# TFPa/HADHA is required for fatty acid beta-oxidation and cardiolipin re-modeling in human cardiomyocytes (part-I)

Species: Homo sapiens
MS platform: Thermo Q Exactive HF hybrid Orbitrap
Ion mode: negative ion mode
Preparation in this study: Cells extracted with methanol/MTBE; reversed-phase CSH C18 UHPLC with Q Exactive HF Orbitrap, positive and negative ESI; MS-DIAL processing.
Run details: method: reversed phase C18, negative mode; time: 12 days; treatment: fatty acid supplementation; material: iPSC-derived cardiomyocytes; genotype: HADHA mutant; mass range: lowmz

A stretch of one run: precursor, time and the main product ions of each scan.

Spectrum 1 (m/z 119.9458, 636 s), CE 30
Mass	RelativeIntensity
119.946	100
92.381	99
70.384	86

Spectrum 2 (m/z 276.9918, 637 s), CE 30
Mass	RelativeIntensity
159.080	4
141.015	7
128.954	4
127.036	14
127.000	100
112.984	70
111.108	4
72.897	3

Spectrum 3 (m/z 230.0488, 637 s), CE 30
Mass	RelativeIntensity
218.066	100
184.043	51
148.433	24
117.406	22

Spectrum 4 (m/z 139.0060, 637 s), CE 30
Mass	RelativeIntensity
139.006	30
117.673	4
96.959	100
93.282	4
91.592	4
85.719	4
76.032	4

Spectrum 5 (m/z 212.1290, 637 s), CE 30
Mass	RelativeIntensity
156.011	23
148.112	100
146.097	46
141.000	32
136.043	22
92.049	30

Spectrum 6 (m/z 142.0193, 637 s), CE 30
Mass	RelativeIntensity
115.029	100
85.795	47

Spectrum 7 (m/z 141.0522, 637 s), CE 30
Mass	RelativeIntensity
131.975	81
130.914	100
98.954	87
98.918	88
92.091	94
89.863	84
85.038	77
83.962	92
73.992	88
71.978	88

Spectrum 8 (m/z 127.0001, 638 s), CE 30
Mass	RelativeIntensity
107.581	100

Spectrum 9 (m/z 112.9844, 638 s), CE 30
Mass	RelativeIntensity
105.855	98
75.249	100

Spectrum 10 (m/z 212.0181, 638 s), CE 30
Mass	RelativeIntensity
156.012	21
148.112	100
146.097	48
141.000	29
136.043	21
92.049	31

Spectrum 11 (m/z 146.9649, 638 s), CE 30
Mass	RelativeIntensity
89.024	100
84.323	83
83.948	84
73.867	100

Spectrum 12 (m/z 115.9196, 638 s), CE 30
Mass	RelativeIntensity
115.920	100
99.925	23
89.013	23
